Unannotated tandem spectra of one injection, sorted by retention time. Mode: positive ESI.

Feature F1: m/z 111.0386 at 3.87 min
+++, > 40 %: 88.026, 89.017, 97.026, 100.013, 100.033
++, 10–40 %: 88.125, 111.036
+, ≤ 10 %: 103.895

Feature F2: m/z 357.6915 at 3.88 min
+++, > 40 %: 184.073
++, 10–40 %: 132.050, 144.107, 162.025, 162.058, 179.046, 215.949, 269.171, 272.189, 357.695

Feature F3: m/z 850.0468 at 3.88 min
+++, > 40 %: 167.068, 317.935, 528.976, 808.001, 809.012, 847.417, 850.043
++, 10–40 %: 289.084, 455.098, 565.027

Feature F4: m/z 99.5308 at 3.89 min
+++, > 40 %: 97.010, 97.028
++, 10–40 %: 82.013

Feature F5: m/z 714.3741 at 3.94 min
+++, > 40 %: 184.073, 714.372
++, 10–40 %: 105.108, 147.079, 185.080, 252.070, 310.003, 353.263, 696.355
+, ≤ 10 %: 127.070

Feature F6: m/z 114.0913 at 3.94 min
+++, > 40 %: 101.530, 114.095
++, 10–40 %: 81.737, 107.593

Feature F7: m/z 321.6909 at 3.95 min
+++, > 40 %: 123.119, 137.077, 147.123, 162.021, 220.944, 244.158, 277.024, 304.299, 320.190, 321.693

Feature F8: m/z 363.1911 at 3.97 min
+++, > 40 %: 111.076, 116.018, 130.052, 167.139, 168.161, 250.935, 309.205, 345.180, 346.180, 361.174

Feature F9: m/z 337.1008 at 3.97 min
+++, > 40 %: 337.101
++, 10–40 %: 142.072, 201.175, 202.975, 225.106, 260.077, 277.150, 283.189, 321.315, 335.192

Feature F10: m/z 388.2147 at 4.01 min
+++, > 40 %: 267.195, 388.216
++, 10–40 %: 99.082, 107.088, 133.101, 135.079, 151.113, 249.183, 250.202, 268.201

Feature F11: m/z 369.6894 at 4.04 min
+++, > 40 %: 184.075, 369.692
++, 10–40 %: 104.107, 154.053, 159.130, 162.018, 190.060, 258.109, 281.169, 309.178

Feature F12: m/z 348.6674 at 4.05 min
+++, > 40 %: 99.081, 116.016, 129.058, 133.082, 139.109, 142.028, 162.022, 189.138, 277.117, 332.181

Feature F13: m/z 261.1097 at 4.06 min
+++, > 40 %: 184.074, 207.177, 219.976, 240.099, 261.111
++, 10–40 %: 104.112, 227.127, 256.986

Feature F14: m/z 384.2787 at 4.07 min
+++, > 40 %: 89.062, 103.078, 129.056, 135.080, 147.074, 364.921, 384.274
++, 10–40 %: 185.075, 351.210, 369.140

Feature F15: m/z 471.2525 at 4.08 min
+++, > 40 %: 357.148, 471.250
++, 10–40 %: 93.074, 135.082, 174.127, 228.928, 275.196, 293.211, 309.157, 435.285

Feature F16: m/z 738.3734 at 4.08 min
+++, > 40 %: 184.073, 191.128, 277.975, 738.372
++, 10–40 %: 104.103, 249.109, 293.103, 295.121, 418.158, 679.312

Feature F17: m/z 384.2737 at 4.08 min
+++, > 40 %: 95.085, 157.050, 169.099, 184.087, 315.171, 324.892, 349.209, 351.215, 382.239, 384.272

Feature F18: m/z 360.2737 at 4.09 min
+++, > 40 %: 121.091, 163.074, 167.065, 208.102, 358.262, 360.270
++, 10–40 %: 105.033, 162.967, 174.947, 175.118

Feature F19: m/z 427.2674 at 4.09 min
+++, > 40 %: 133.100, 283.203, 289.104, 291.211, 301.145, 425.238, 427.266
++, 10–40 %: 138.142, 278.811, 413.253

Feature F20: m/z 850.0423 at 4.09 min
+++, > 40 %: 183.063, 807.998, 850.048
++, 10–40 %: 204.911, 269.212, 321.928, 387.145, 463.251, 673.265, 808.995

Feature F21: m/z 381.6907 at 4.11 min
+++, > 40 %: 104.106, 116.016, 283.250, 363.299, 381.685
++, 10–40 %: 162.022, 164.016, 185.127, 225.052, 249.128

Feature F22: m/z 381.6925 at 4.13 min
+++, > 40 %: 85.026, 104.077, 109.097, 184.075, 199.147, 201.150, 246.122, 263.118, 293.175, 317.368

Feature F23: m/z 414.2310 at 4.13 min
+++, > 40 %: 109.107, 142.939, 161.132, 261.187, 414.235
++, 10–40 %: 119.085, 205.119, 239.101, 284.123, 399.206

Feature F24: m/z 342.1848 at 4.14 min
+++, > 40 %: 83.084, 89.058, 95.087, 163.071, 173.988, 223.136, 319.184, 342.182
++, 10–40 %: 207.074, 326.190

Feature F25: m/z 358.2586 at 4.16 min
+++, > 40 %: 358.258
++, 10–40 %: 137.131, 155.140, 163.075, 299.180
+, ≤ 10 %: 105.033, 156.147, 207.068, 218.072, 341.161

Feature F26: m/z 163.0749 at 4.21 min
+++, > 40 %: 84.957, 102.971, 105.032, 125.985, 160.069, 163.073
++, 10–40 %: 143.994, 159.941

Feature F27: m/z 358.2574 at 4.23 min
+++, > 40 %: 85.032, 137.127, 155.141, 163.072, 358.256
++, 10–40 %: 81.068, 83.047, 131.033, 161.124, 197.118

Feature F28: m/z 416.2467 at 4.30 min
+++, > 40 %: 231.213, 277.215, 295.220, 416.248
++, 10–40 %: 95.084, 112.074, 127.117, 159.110, 160.044, 207.174

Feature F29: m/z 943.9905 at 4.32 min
+++, > 40 %: 125.063, 210.077, 327.128, 433.251, 559.197, 799.302, 943.991
++, 10–40 %: 373.097, 404.139, 640.810

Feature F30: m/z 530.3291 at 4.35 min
+++, > 40 %: 257.227
++, 10–40 %: 98.098, 158.116, 159.027, 256.973, 258.230, 273.225, 433.261, 458.364, 486.232

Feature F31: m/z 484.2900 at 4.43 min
+++, > 40 %: 137.104, 140.070, 154.947, 175.152, 199.153, 255.210, 256.215, 273.221, 349.141, 431.236

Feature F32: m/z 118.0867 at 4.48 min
+++, > 40 %: 118.087
+, ≤ 10 %: 83.408

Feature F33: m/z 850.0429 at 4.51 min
+++, > 40 %: 808.000, 808.985
++, 10–40 %: 248.922, 269.930, 386.133, 411.046, 471.969, 817.108, 839.875, 850.051

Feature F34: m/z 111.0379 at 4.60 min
+++, > 40 %: 79.017, 88.020, 96.014, 97.028, 99.011
+, ≤ 10 %: 85.010

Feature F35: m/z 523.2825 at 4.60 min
+++, > 40 %: 523.280
++, 10–40 %: 85.067, 138.056, 171.112, 191.111, 236.103, 281.186, 361.231, 494.318, 505.313

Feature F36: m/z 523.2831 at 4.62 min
+++, > 40 %: 161.094, 162.024, 189.176, 198.142, 213.160, 348.982, 463.211, 489.327, 498.508, 523.285

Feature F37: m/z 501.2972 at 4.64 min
+++, > 40 %: 381.262, 501.301
++, 10–40 %: 111.083, 189.094, 191.026, 305.244, 306.240, 323.256, 324.260, 342.227

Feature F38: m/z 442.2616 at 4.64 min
+++, > 40 %: 128.114, 131.081, 140.074, 187.150, 191.101, 249.260, 321.238, 427.264, 427.301, 442.263

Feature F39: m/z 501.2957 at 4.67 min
+++, > 40 %: 113.029, 125.094, 146.056, 162.032, 168.838, 325.150, 325.247, 354.893, 501.299
++, 10–40 %: 247.928

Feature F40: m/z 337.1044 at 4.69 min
+++, > 40 %: 337.101
++, 10–40 %: 95.089, 99.043, 153.087, 246.955, 249.147, 295.169, 297.685, 303.063, 306.920

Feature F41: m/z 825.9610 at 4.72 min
+++, > 40 %: 258.940, 327.117, 341.216, 352.041, 405.250, 423.708, 495.334, 519.980, 583.932, 825.965

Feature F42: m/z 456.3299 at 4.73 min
+++, > 40 %: 456.333
++, 10–40 %: 111.083, 119.087, 142.938, 145.102, 183.098, 236.983, 318.222, 379.114, 437.166

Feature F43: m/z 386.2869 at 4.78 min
+++, > 40 %: 145.064, 191.070, 194.964, 216.081, 229.072, 307.220, 313.133, 317.234, 369.186, 378.720

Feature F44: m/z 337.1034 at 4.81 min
+++, > 40 %: 177.117, 202.073, 271.026, 292.930, 309.219, 321.309, 332.224, 333.214, 335.166, 335.235

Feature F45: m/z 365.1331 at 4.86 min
+++, > 40 %: 185.111, 193.117, 277.998, 288.966, 304.872, 305.164, 322.103, 329.224, 363.172
++, 10–40 %: 246.924

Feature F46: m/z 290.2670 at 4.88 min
+++, > 40 %: 154.095, 185.154, 193.120, 217.069, 232.915, 245.106, 251.131, 254.239, 269.108, 269.225

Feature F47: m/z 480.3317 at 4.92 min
+++, > 40 %: 117.083, 276.158, 386.829, 480.330
++, 10–40 %: 128.952, 139.107, 261.152, 286.030, 303.236, 414.843

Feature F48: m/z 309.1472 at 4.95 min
+++, > 40 %: 309.144
++, 10–40 %: 133.068, 162.061, 192.102, 195.078, 216.110, 227.076, 244.090, 255.128, 267.102

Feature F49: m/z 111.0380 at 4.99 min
+++, > 40 %: 88.022, 97.026
++, 10–40 %: 92.976

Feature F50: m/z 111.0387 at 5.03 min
+++, > 40 %: 88.024, 96.010, 97.034, 100.027
++, 10–40 %: 96.067, 98.962, 101.099

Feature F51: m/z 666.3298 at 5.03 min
+++, > 40 %: 155.067, 217.108, 243.125, 397.818, 434.166, 649.307, 666.324
++, 10–40 %: 389.180, 593.299, 664.366

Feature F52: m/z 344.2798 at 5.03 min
+++, > 40 %: 105.043, 165.133, 309.219, 310.215, 324.022, 342.271, 344.285
++, 10–40 %: 163.081, 285.195, 303.035

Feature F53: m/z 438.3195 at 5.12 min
+++, > 40 %: 438.322
++, 10–40 %: 99.077, 113.097, 141.149, 145.097, 157.087, 171.121, 246.946, 259.196, 279.136

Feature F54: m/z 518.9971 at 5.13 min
+++, > 40 %: 163.076, 292.168, 404.491, 434.104, 454.199, 498.521, 498.996, 507.497, 510.006, 517.272

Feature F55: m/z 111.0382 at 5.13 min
+++, > 40 %: 79.016, 87.007, 88.018, 97.034, 100.039, 106.035

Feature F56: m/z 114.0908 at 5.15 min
+++, > 40 %: 114.092
++, 10–40 %: 113.023, 113.082, 114.069

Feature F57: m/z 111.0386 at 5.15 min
+++, > 40 %: 74.975, 87.001, 99.009, 100.031, 106.031, 109.099
++, 10–40 %: 87.864

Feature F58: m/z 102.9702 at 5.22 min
+++, > 40 %: 86.058, 97.028, 99.027, 100.031
++, 10–40 %: 88.019

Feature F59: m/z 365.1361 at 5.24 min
+++, > 40 %: 101.056, 133.084, 140.070, 164.945, 191.098, 239.195, 305.129, 310.024, 310.161, 318.716

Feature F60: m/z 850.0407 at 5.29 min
+++, > 40 %: 807.997, 850.046
++, 10–40 %: 154.097, 426.167, 459.264, 501.254, 658.814, 777.433, 807.234, 819.338

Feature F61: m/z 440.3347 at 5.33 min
+++, > 40 %: 440.336
++, 10–40 %: 99.079, 169.086, 173.150, 189.124, 279.229, 293.212, 295.019, 396.229, 438.326

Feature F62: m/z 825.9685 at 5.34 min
+++, > 40 %: 825.973
++, 10–40 %: 284.888, 315.904, 355.920, 526.830, 581.923, 592.761, 670.215, 722.512, 824.452

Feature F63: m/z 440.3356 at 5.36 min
+++, > 40 %: 147.115, 438.197, 440.336
++, 10–40 %: 155.098, 156.063, 170.106, 214.846, 377.699, 425.270, 433.342

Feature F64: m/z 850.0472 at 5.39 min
+++, > 40 %: 348.886, 807.989
++, 10–40 %: 191.068, 242.047, 254.992, 437.188, 739.258, 773.763, 809.023, 815.172

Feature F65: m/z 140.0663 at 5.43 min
+++, > 40 %: 82.033, 84.961, 102.973, 120.983
++, 10–40 %: 80.945

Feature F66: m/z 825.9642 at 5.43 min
+++, > 40 %: 140.070, 245.891, 285.896, 311.956, 319.113, 337.109, 416.903, 467.922, 652.360, 825.956

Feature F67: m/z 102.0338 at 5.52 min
+++, > 40 %: 79.016, 88.023, 97.027
+, ≤ 10 %: 97.092

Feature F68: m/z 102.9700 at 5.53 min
+++, > 40 %: 79.018, 88.022, 97.039
++, 10–40 %: 99.006, 100.029

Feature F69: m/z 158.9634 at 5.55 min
+++, > 40 %: 97.968, 131.977, 141.977, 143.083, 158.962

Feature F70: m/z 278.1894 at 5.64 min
+++, > 40 %: 105.065, 149.023, 159.172, 208.895
++, 10–40 %: 191.084, 205.082, 220.944, 263.235, 267.110
+, ≤ 10 %: 246.119

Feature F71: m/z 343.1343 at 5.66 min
+++, > 40 %: 163.007, 163.073, 343.129
++, 10–40 %: 105.033, 222.133, 294.934, 300.024, 300.949, 307.139, 308.325

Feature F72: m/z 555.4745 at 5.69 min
+++, > 40 %: 160.133, 555.480
++, 10–40 %: 204.999, 227.130, 279.196, 321.287, 337.101, 367.900, 373.023, 553.317

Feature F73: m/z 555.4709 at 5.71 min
+++, > 40 %: 555.471
++, 10–40 %: 89.062, 160.132, 161.140, 263.231, 349.172, 425.655, 531.077, 538.511, 553.346

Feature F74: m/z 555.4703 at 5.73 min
+++, > 40 %: 109.103, 159.132, 269.147, 295.696, 417.248, 422.359, 423.259, 439.034, 534.004, 555.465

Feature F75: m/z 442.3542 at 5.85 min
+++, > 40 %: 442.353
++, 10–40 %: 85.033, 109.101, 138.138, 233.186, 271.019, 306.074, 381.250, 387.122, 440.328

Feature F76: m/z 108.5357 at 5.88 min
+++, > 40 %: 98.510
++, 10–40 %: 81.518, 88.005, 90.526, 98.011

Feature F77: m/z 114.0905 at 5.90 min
+++, > 40 %: 114.091
++, 10–40 %: 101.179

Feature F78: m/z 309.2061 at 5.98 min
+++, > 40 %: 109.024, 157.105, 165.089, 166.098, 181.124, 193.119, 194.135, 275.192, 291.197, 293.076

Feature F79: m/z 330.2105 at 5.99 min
+++, > 40 %: 105.037, 195.006, 207.068, 248.260, 253.217, 265.261, 295.193, 295.231, 313.175
++, 10–40 %: 330.213

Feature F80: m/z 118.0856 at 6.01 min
+++, > 40 %: 118.086
++, 10–40 %: 102.069

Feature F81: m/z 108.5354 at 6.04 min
+++, > 40 %: 98.510
++, 10–40 %: 89.952, 96.006

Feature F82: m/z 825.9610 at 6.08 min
+++, > 40 %: 80.949, 217.078, 386.813, 691.126, 822.018, 825.970
++, 10–40 %: 343.033, 388.332, 417.183, 798.391

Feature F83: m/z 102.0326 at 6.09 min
+++, > 40 %: 79.020, 88.023, 97.026

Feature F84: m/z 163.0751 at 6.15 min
+++, > 40 %: 163.079
++, 10–40 %: 105.033, 137.967

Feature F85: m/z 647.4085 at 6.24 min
+++, > 40 %: 647.403
++, 10–40 %: 95.083, 136.119, 179.104, 187.150, 241.188, 365.133, 365.194, 443.155, 500.369

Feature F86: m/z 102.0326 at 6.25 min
+++, > 40 %: 79.021, 88.023, 97.029

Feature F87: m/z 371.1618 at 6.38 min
+++, > 40 %: 371.163
++, 10–40 %: 95.087, 153.124, 215.158, 277.210, 295.187, 311.257, 352.340, 353.225, 369.158

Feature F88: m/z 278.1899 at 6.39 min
+++, > 40 %: 278.187
++, 10–40 %: 81.070, 97.065, 117.068, 134.997, 149.022, 205.108, 220.212, 221.110, 233.125

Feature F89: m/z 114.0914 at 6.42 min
+++, > 40 %: 114.091
++, 10–40 %: 105.012

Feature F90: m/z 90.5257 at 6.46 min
+++, > 40 %: 88.020

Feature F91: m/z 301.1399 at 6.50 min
+++, > 40 %: 283.169, 301.137
++, 10–40 %: 82.944, 149.136, 163.119, 171.106, 241.040, 242.081, 246.266, 253.914

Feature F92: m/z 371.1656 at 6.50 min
+++, > 40 %: 97.098, 127.115, 156.147, 208.906, 222.943, 270.869, 305.202, 309.209, 325.878, 353.072

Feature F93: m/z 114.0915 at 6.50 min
+++, > 40 %: 114.094
++, 10–40 %: 110.330
+, ≤ 10 %: 103.778

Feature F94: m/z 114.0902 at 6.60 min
+++, > 40 %: 114.091
++, 10–40 %: 96.082

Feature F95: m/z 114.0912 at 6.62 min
+++, > 40 %: 91.999, 114.090
+, ≤ 10 %: 105.338

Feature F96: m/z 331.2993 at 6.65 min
+++, > 40 %: 149.062
++, 10–40 %: 105.035, 117.070, 207.028, 239.232, 240.272, 264.970, 290.892, 329.293, 331.304

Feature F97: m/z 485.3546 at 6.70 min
+++, > 40 %: 85.099, 89.058, 133.085, 177.110, 313.745, 384.736, 392.749, 476.841, 477.343, 477.844

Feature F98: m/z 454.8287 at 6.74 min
+++, > 40 %: 89.060, 144.079, 177.115, 199.121, 210.118, 221.141, 243.140, 256.057, 320.874, 362.220

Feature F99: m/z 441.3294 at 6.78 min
+++, > 40 %: 89.056, 134.086, 177.113, 185.140, 199.117, 287.195, 340.208, 359.104, 415.248, 433.314

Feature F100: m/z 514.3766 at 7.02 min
+++, > 40 %: 133.085, 177.112, 505.853, 506.876, 508.831
++, 10–40 %: 89.059, 99.118, 243.153, 265.173, 415.269

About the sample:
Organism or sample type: Homo sapiens
Mass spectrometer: maXis
Sample: time: week 9; method: C18 positive ESI, maXis Q-TOF; material: skin swab, Armpit; clinical group: healthy; treatment: personal products resumed
Title: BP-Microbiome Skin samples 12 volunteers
